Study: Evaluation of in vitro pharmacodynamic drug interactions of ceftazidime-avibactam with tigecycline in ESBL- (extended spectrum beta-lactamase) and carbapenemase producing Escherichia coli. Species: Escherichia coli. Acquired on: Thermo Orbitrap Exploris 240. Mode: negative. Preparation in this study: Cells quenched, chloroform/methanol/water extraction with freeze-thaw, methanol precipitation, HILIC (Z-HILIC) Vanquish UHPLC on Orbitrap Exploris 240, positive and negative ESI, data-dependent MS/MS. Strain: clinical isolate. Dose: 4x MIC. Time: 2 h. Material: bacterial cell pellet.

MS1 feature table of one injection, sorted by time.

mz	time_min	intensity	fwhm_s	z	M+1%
334.0498	8.98	4.7e5	6	-	-
666.0686	8.98	4.6e5	7	-	-
748.0711	8.98	3.6e5	5	-	-
509.0216	8.98	2.4e5	12	-	-
574.9932	8.98	2.3e5	12	-	-
744.0645	8.98	2.1e5	5	-	-
222.9757	8.98	2.0e5	7	-	-
420.0604	8.99	1.5e6	6	-	-
502.0631	8.99	1.3e6	5	-	-
170.0436	8.99	1.2e6	5	-	-
141.0403	8.99	1.2e6	7	-	-
338.0570	8.99	1.1e6	6	-	-
584.0658	8.99	8.3e5	6	-	-
256.0538	8.99	6.1e5	5	-	-
498.0559	8.99	5.6e5	6	-	-
82.0031	8.99	1.9e5	9	-	-
830.0740	8.99	1.5e5	5	-	-
140.9955	9.00	1.1e6	3	-	-
88.0405	9.00	7.7e5	5	-	-
580.0587	9.00	3.9e5	5	-	-
158.9392	9.00	3.7e5	15	-	-
390.0012	9.00	3.2e5	19	-	-
492.9909	9.00	2.8e5	6	-	-
656.9961	9.00	2.0e5	9	-	-
568.0096	9.00	1.3e5	9	-	-
92.0476	9.01	1.5e6	11	-	-
252.0467	9.01	2.1e5	4	-	-
143.0238	9.01	2.1e5	6	-	-
307.9978	9.01	1.5e5	8	-	-
345.0159	9.02	2.6e5	16	-	-
141.0425	9.02	2.1e5	5	-	-
141.0296	9.02	1.5e5	8	-	-
143.9915	9.03	1.0e6	26	-	-
119.0171	9.03	6.9e5	18	-	-
196.9945	9.03	4.4e5	11	-	-
141.0243	9.03	3.7e5	18	-	-
427.0190	9.03	2.5e5	14	-	-
472.0040	9.03	2.1e5	13	-	-
99.0064	9.03	9.2e4	7	-	-
320.9972	9.04	4.8e5	19	-	-
299.0065	9.04	1.2e5	31	-	-
241.0807	9.05	1.7e6	5	1	13
528.9850	9.05	1.7e5	4	-	-
305.0980	9.05	1.4e5	7	-	-
282.9756	9.05	1.3e5	4	-	-
387.1334	9.05	1.1e5	7	-	-
651.0954	9.05	9.7e4	3	-	-
127.9966	9.05	8.7e4	9	-	-
323.0839	9.07	4.2e5	6	-	-
487.0900	9.07	3.7e5	5	-	-
244.0551	9.07	3.6e5	4	-	-
569.0927	9.07	1.8e5	5	-	-
552.9908	9.07	1.3e5	6	-	-
486.0064	9.07	1.2e5	3	-	-
448.0370	9.07	8.9e4	6	-	-
61.9884	9.08	1.5e6	13	-	-
159.0777	9.08	1.5e6	6	1	8
405.0872	9.08	4.0e5	6	-	-
137.1047	9.08	1.9e5	95	-	-
263.0125	9.08	1.6e5	5	-	-
225.9947	9.08	1.3e5	5	-	-
404.0039	9.08	1.1e5	11	-	-
238.9941	9.08	9.1e4	6	-	-
481.9827	9.08	9.0e4	4	-	-
381.0098	9.08	8.8e4	14	-	-
470.9879	9.09	1.7e5	18	-	-
121.0887	9.09	1.3e5	76	-	-
227.0651	9.09	1.0e5	3	-	-
304.1312	9.10	1.1e5	4	-	-
122.0645	9.11	2.3e6	2	-	-
388.9851	9.11	1.3e5	19	-	-
136.8630	9.12	8.8e4	2	-	-
696.0855	9.13	1.7e5	7	-	-
297.2437	9.13	9.3e4	94	-	-
242.9666	9.13	8.8e4	6	-	-
286.0707	9.14	8.2e5	10	-	-
305.0143	9.14	1.5e5	6	-	-
518.0643	9.14	1.4e5	9	-	-
201.0575	9.14	1.1e5	7	-	-
266.1149	9.14	1.0e5	9	-	-
778.0883	9.15	1.1e5	9	-	-
119.0545	9.15	8.8e4	9	-	-
368.0742	9.16	1.0e6	9	-	-
450.0771	9.16	8.9e5	10	1	13
532.0799	9.16	6.0e5	9	1	11
76.0315	9.16	2.9e5	9	-	-
136.8633	9.16	1.1e5	7	-	-
200.0542	9.17	1.3e6	11	-	-
141.0214	9.17	7.6e5	17	-	-
267.1181	9.17	7.0e5	9	-	-
614.0827	9.17	3.3e5	9	-	-
364.0608	9.17	2.9e5	10	1	19
85.0295	9.17	2.6e5	4	-	-
528.0664	9.17	1.7e5	10	-	-
74.0248	9.17	1.1e5	12	-	-
349.1214	9.17	8.8e4	5	-	-
203.0643	9.18	3.0e5	10	-	-
446.0637	9.18	2.8e5	9	-	-
282.0572	9.18	2.8e5	9	-	-
354.0585	9.18	1.7e5	11	-	-
240.9698	9.18	1.1e5	39	-	-
180.0232	9.18	1.0e5	16	-	-
610.0691	9.18	1.0e5	9	-	-
328.1259	9.18	9.6e4	8	-	-
61.0183	9.19	2.0e6	5	-	-
118.0511	9.19	1.2e6	10	-	-
140.9945	9.19	4.1e5	6	-	-
586.3466	9.19	1.0e5	9	-	-
253.1447	9.19	9.9e4	8	-	-
352.2135	9.20	2.2e5	16	-	-
118.0513	9.21	1.1e6	5	-	-
179.0383	9.21	4.8e5	30	-	-
263.1047	9.21	4.6e5	9	-	-
203.0288	9.21	3.2e5	26	-	-
121.0612	9.21	2.5e5	9	-	-
222.0304	9.21	2.0e5	13	-	-
688.4919	9.21	1.4e5	7	1	54
303.0340	9.21	1.3e5	11	-	-
266.0744	9.21	1.2e5	8	-	-
375.1795	9.21	1.1e5	13	-	-
206.0387	9.21	8.5e4	9	-	-
61.9884	9.22	1.7e6	6	-	-
207.0421	9.22	1.1e6	24	-	-
85.0296	9.22	4.0e5	6	-	-
190.0520	9.22	4.0e5	16	-	-
436.0615	9.22	2.5e5	9	-	-
448.1501	9.22	1.2e5	6	-	-
251.0594	9.22	1.2e5	26	-	-
258.1824	9.22	1.2e5	6	-	-
272.0551	9.22	9.6e4	8	-	-
600.0669	9.22	8.7e4	11	-	-
307.0677	9.23	3.4e5	6	-	-
585.3434	9.23	2.2e5	22	-	-
367.0892	9.23	1.9e5	8	-	-
156.9124	9.23	1.5e5	28	-	-
186.0386	9.23	1.2e5	13	-	-
167.0327	9.23	9.5e4	8	-	-
61.0182	9.24	2.3e6	8	-	-
141.0407	9.24	3.4e5	6	-	-
140.9947	9.24	3.0e5	4	-	-
141.0206	9.25	4.7e5	8	-	-
119.0172	9.27	5.4e5	4	-	-
323.0447	9.27	2.7e5	13	-	-
136.8633	9.27	1.2e5	2	-	-
92.0476	9.29	4.6e5	18	-	-
123.9022	9.32	4.3e5	15	-	-
61.9884	9.34	2.2e6	3	-	-
143.9915	9.34	5.8e5	2	-	-
73.0296	9.34	3.8e5	33	1	6
141.0403	9.34	2.4e5	4	-	-
83.0252	9.35	3.7e5	19	-	-
141.0393	9.36	2.0e5	7	-	-
141.0208	9.37	3.2e5	12	-	-
61.0183	9.40	2.2e6	3	-	-
140.9947	9.40	2.0e5	3	-	-
158.9393	9.41	3.9e5	13	-	-
129.9760	9.41	2.1e5	15	-	-
123.9022	9.42	6.2e5	11	-	-
61.0183	9.43	2.1e6	3	-	-
89.0245	9.43	4.8e5	7	-	-
125.9004	9.43	2.7e5	329	-	-
140.9945	9.43	1.6e5	5	-	-
156.9910	9.45	8.5e5	27	-	-
83.0252	9.45	5.2e5	9	1	5
61.0182	9.46	2.1e6	8	-	-
140.9946	9.53	1.3e5	10	-	-
132.8680	9.54	1.3e6	13	-	-
83.0252	9.54	4.6e5	5	-	-
73.0296	9.54	3.5e5	15	-	-
155.0019	9.54	3.4e5	70	-	-
141.0406	9.54	1.3e5	4	-	-
180.9238	9.55	3.7e5	12	-	-
136.8634	9.55	3.4e5	14	-	-
143.9916	9.55	3.3e5	7	-	-
125.8993	9.55	1.7e5	191	-	-
235.9739	9.56	1.4e5	147	-	-
61.0182	9.58	1.9e6	3	-	-
61.0182	9.60	2.0e6	4	-	-
156.9910	9.60	8.3e5	6	-	-
180.9238	9.60	4.5e5	3	-	-
132.8680	9.63	1.3e6	4	-	-
61.0182	9.65	1.9e6	4	-	-
201.0257	9.65	8.4e5	144	1	12
132.8680	9.68	1.3e6	3	-	-
127.0015	9.69	1.7e6	9	-	-
136.8634	9.70	3.8e5	11	-	-
217.0032	9.70	3.8e5	142	-	-
141.0142	9.70	1.4e5	5	-	-
221.8007	9.71	2.7e5	105	-	-
225.7960	9.72	1.8e5	102	-	-
61.0182	9.74	1.9e6	5	-	-
77.0286	9.74	9.1e5	3	-	-
123.9023	9.75	6.4e5	7	-	-
83.0252	9.75	4.5e5	9	-	-
74.0248	9.75	3.2e5	3	-	-
146.9684	9.76	1.3e5	3	-	-
89.0245	9.78	4.9e5	15	-	-
77.0286	9.79	1.7e6	6	-	-
74.0248	9.79	4.5e5	3	1	3
159.0318	9.79	3.4e5	6	-	-
172.9581	9.79	3.1e5	112	-	-
162.0063	9.79	1.7e5	6	-	-
119.9472	9.80	2.3e5	38	-	-
388.0745	9.80	1.1e5	15	-	-
170.0920	9.84	8.8e4	150	-	-
127.0014	9.86	1.3e6	7	-	-
320.0478	9.86	1.6e5	14	-	-
293.0288	9.86	1.2e5	16	-	-
145.0620	9.87	2.1e6	8	1	6
230.0396	9.88	1.1e6	7	1	6
180.9238	9.88	5.0e5	18	-	-
136.8634	9.88	3.2e5	6	-	-
182.9218	9.88	2.2e5	60	-	-
89.0245	9.89	5.0e5	9	-	-
309.0683	9.89	9.4e4	8	-	-
313.1132	9.89	9.4e4	5	-	-
203.0206	9.89	8.8e4	6	-	-
227.0651	9.90	5.7e5	7	-	-
132.8680	9.91	1.3e6	16	-	-
134.8663	9.93	3.4e5	111	-	-
61.0182	9.96	2.0e6	10	-	-
83.0252	9.96	3.6e5	6	-	-
223.7986	9.96	3.1e5	105	-	-
125.0433	9.97	2.5e5	3	1	5
132.8680	9.98	1.4e6	4	-	-
61.0182	10.00	1.9e6	2	-	-
134.8651	10.00	6.9e5	108	-	-
123.9022	10.00	6.2e5	9	1	2
130.9924	10.01	1.7e5	7	-	-
61.0182	10.04	1.9e6	5	-	-
132.8680	10.04	1.5e6	6	-	-
89.0245	10.04	5.1e5	3	-	-
156.9910	10.06	6.8e5	6	-	-
123.9022	10.06	6.3e5	6	-	-
73.0296	10.06	3.8e5	6	-	-
83.0252	10.06	3.5e5	25	-	-
136.8634	10.07	3.7e5	7	-	-
155.0019	10.07	3.2e5	25	-	-
89.0245	10.08	4.7e5	4	-	-
108.0425	10.10	6.2e5	2	-	-
193.0201	10.12	1.4e6	2	-	-
160.0825	10.12	6.5e5	9	-	-
73.0296	10.12	3.7e5	14	-	-
251.0774	10.14	2.0e5	4	1	10
250.9818	10.14	1.3e5	59	-	-
179.0563	10.14	1.2e5	28	-	-
61.0182	10.15	1.9e6	6	-	-
278.0007	10.15	1.1e5	48	-	-
245.0601	10.16	2.0e5	31	-	-
193.0202	10.17	2.3e6	7	-	-
239.0742	10.17	8.7e5	6	-	-
136.8633	10.17	2.6e5	2	-	-
282.0078	10.17	1.1e5	6	-	-
107.0392	10.17	9.0e4	8	-	-
160.0825	10.18	8.9e5	4	-	-
190.0457	10.18	7.1e5	9	1	2
89.0245	10.18	4.7e5	7	-	-
166.0012	10.18	1.8e5	11	-	-
291.1142	10.18	1.0e5	9	-	-
156.9910	10.21	7.0e5	6	-	-
61.0181	10.22	1.9e6	2	-	-
136.8634	10.22	2.9e5	8	-	-
61.0182	10.24	1.8e6	4	-	-
259.1301	10.24	1.0e5	7	-	-
156.9911	10.28	6.6e5	13	-	-
155.0020	10.28	3.8e5	9	-	-
141.0201	10.28	1.2e5	8	-	-
232.9249	10.28	1.0e5	110	-	-
61.0182	10.29	2.0e6	14	-	-
160.0825	10.29	7.0e5	4	-	-
89.0245	10.29	4.8e5	33	-	-
321.0496	10.29	2.0e5	8	1	12
116.9287	10.30	1.9e5	32	-	-
179.0383	10.30	1.3e5	4	-	-
73.0296	10.33	3.5e5	2	-	-
136.8634	10.34	2.9e5	3	-	-
123.9023	10.36	6.5e5	9	-	-
141.0191	10.36	1.4e5	3	-	-
132.8681	10.37	1.1e6	6	-	-
136.8634	10.40	2.9e5	6	-	-
73.0296	10.41	3.7e5	6	-	-
61.0182	10.42	1.9e6	6	-	-
160.0825	10.43	7.6e5	10	-	-
588.1004	10.43	1.6e5	8	1	25
83.0252	10.44	2.9e5	3	-	-
123.9022	10.45	5.9e5	3	-	-
142.0204	10.45	3.0e5	4	-	-
132.8680	10.47	1.1e6	19	-	-
116.9287	10.49	3.2e5	11	-	-
136.8634	10.50	2.8e5	13	-	-
256.1305	10.50	1.9e5	6	1	12
259.1301	10.50	1.1e5	8	1	12
242.0856	10.50	8.6e4	43	-	-
142.0204	10.51	2.9e5	3	-	-
131.0352	10.51	1.5e5	6	-	-
123.9022	10.52	6.3e5	8	-	-
116.9287	10.53	4.2e5	3	-	-
73.0296	10.53	3.9e5	8	-	-
158.9393	10.53	3.1e5	6	-	-
61.0182	10.54	1.8e6	4	-	-
127.0014	10.58	6.4e5	3	-	-
134.8950	10.58	3.2e5	5	-	-
180.9237	10.58	2.1e5	24	-	-
156.9910	10.60	6.3e5	18	-	-
83.0252	10.61	3.3e5	13	-	-
61.0182	10.62	1.9e6	11	-	-
116.9726	10.64	9.2e4	45	-	-
73.0296	10.65	3.7e5	8	-	-
245.1145	10.65	1.7e5	6	1	10
141.0191	10.66	8.7e4	3	-	-
83.0252	10.71	2.9e5	3	-	-
158.9393	10.71	2.8e5	4	-	-
136.8634	10.71	2.4e5	4	-	-
61.0182	10.73	1.9e6	3	-	-
194.9060	10.75	6.1e5	17	-	-
156.9910	10.76	6.2e5	3	-	-
61.0181	10.77	1.9e6	6	-	-
132.8680	10.77	8.6e5	5	-	-
179.0383	10.77	1.6e5	50	-	-
65.0146	10.78	1.6e5	116	-	-
106.0412	10.78	1.2e5	8	-	-
330.0612	10.80	3.5e5	8	1	12
194.9060	10.81	6.6e5	4	-	-
156.9910	10.81	5.6e5	3	-	-
61.0182	10.84	1.9e6	5	-	-
127.0014	10.84	5.7e5	9	-	-
131.0351	10.84	2.7e5	8	-	-
194.9060	10.85	7.0e5	4	-	-
136.8634	10.85	2.2e5	8	-	-
156.9910	10.87	5.7e5	9	-	-
61.0181	10.88	1.9e6	6	-	-
146.9661	10.91	2.2e6	21	-	-
73.0296	10.91	3.9e5	14	-	-
131.0351	10.91	3.2e5	29	-	-
83.0252	10.92	3.5e5	7	-	-
410.5642	10.93	6.0e5	6	2	26
132.8680	10.95	9.8e5	8	-	-
160.0825	10.95	5.8e5	15	-	-
170.8334	10.95	8.8e4	48	-	-
245.1145	10.96	5.1e5	6	1	13
61.0182	10.98	1.9e6	3	-	-
127.0014	10.98	5.1e5	7	-	-
288.1203	10.98	1.8e5	7	1	14
194.9060	10.99	8.1e5	8	-	-
61.0182	11.00	1.9e6	4	-	-
116.9288	11.00	5.2e5	4	-	-
158.9394	11.00	3.5e5	4	-	-
249.0553	11.02	3.3e5	8	1	9
141.0188	11.04	1.0e5	4	-	-
132.8680	11.06	1.1e6	7	-	-
123.9022	11.06	5.9e5	6	-	-
61.0182	11.07	1.9e6	6	-	-
276.0233	11.07	3.9e5	96	-	-
136.8634	11.07	2.9e5	11	-	-
127.0014	11.09	4.6e5	3	-	-
61.0182	11.11	1.9e6	3	-	-
127.8975	11.12	1.1e5	274	-	-
61.0182	11.14	1.9e6	3	-	-
136.8634	11.14	2.4e5	4	-	-
61.0181	11.16	2.0e6	3	-	-
158.9393	11.17	3.5e5	4	-	-
278.0187	11.18	1.6e5	95	-	-
208.9348	11.20	1.7e5	74	-	-
61.0181	11.21	2.0e6	2	-	-
272.8834	11.21	2.2e5	26	-	-
106.0412	11.21	1.6e5	2	-	-
136.8634	11.21	9.4e4	6	-	-
160.0825	11.22	7.7e5	9	-	-
155.0019	11.22	5.6e5	55	-	-
158.9392	11.23	4.4e5	3	1	3
179.0383	11.23	1.6e5	7	1	9
328.0587	11.25	9.9e5	9	1	10
344.0329	11.25	2.8e5	10	1	11
428.0594	11.26	3.5e5	9	1	15
272.0889	11.26	2.8e5	5	1	9
613.1601	11.26	2.1e5	5	1	23
675.1212	11.26	1.9e5	7	1	31
445.9816	11.26	9.3e4	4	-	-
288.0663	11.26	9.2e4	6	-	-
406.0024	11.27	6.1e5	4	1	16
653.1393	11.27	4.7e5	5	1	29
307.0747	11.27	2.5e5	6	-	-
635.1420	11.27	2.0e5	6	1	26
347.0532	11.27	1.6e5	6	-	-
693.1184	11.27	1.1e5	5	1	27
325.9912	11.27	9.8e4	4	-	-
332.1467	11.27	9.5e4	5	-	-
187.0250	11.27	9.2e4	5	-	-
245.1144	11.28	1.2e6	5	1	11
89.0245	11.28	4.6e5	74	-	-
444.0333	11.28	1.0e5	9	-	-
309.1094	11.30	1.0e5	5	-	-
194.9060	11.31	2.0e6	11	-	-
664.1175	11.31	1.2e5	5	1	23
169.8749	11.31	9.7e4	6	-	-
236.9530	11.32	5.6e5	58	-	-
169.8774	11.32	4.1e5	4	-	-
167.8778	11.32	4.0e5	4	-	-
158.9120	11.32	1.3e5	4	-	-
160.9116	11.33	1.4e5	4	-	-
